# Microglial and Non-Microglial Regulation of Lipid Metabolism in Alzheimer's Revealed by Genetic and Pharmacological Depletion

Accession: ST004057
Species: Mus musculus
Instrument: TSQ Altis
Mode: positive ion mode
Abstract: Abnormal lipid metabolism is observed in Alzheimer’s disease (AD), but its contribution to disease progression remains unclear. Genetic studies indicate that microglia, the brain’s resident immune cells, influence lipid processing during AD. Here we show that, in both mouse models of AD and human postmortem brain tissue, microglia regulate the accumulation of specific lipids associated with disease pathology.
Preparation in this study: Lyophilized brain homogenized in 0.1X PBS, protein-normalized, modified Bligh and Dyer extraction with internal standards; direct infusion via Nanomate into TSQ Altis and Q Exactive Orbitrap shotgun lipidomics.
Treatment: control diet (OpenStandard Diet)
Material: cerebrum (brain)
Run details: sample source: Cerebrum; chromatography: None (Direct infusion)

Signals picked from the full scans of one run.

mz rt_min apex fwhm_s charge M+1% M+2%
609.9 0.05 1.1e5 4 - - -
499.0 0.06 5.4e5 4 - - -
494.2 0.06 5.2e5 8 - - -
513.1 0.06 2.8e5 4 - - -
742.0 0.06 6.7e4 4 - - -
545.6 0.07 1.0e5 7 - - -
644.2 0.09 2.0e5 3 - - -
602.5 0.09 1.2e5 4 - - -
570.0 0.10 7.5e5 7 - - -
614.9 0.10 4.8e5 7 - - -
663.7 0.11 9.6e4 4 - - -
800.2 0.11 4.8e4 7 - - -
768.1 0.11 4.2e4 7 - - -
505.2 0.12 1.1e6 9 - - -
534.8 0.12 7.7e5 9 - - -
500.2 0.12 6.3e5 7 - - -
529.7 0.12 5.7e5 4 - - -
752.0 0.12 4.2e4 7 - - -
513.5 0.14 1.2e6 7 - - -
563.3 0.14 5.8e5 6 - - -
625.0 0.14 2.7e5 8 - - -
560.5 0.14 2.3e5 9 - - -
624.1 0.14 2.3e5 9 - - -
497.2 0.16 4.6e5 5 - - -
594.7 0.17 1.3e5 9 - - -
686.9 0.17 5.6e4 4 - - -
482.7 0.19 2.2e5 4 - - -
600.0 0.19 1.8e5 5 - - -
601.6 0.20 7.7e4 6 - - -
742.9 0.22 4.5e4 4 - - -
540.0 0.23 1.3e5 4 - - -
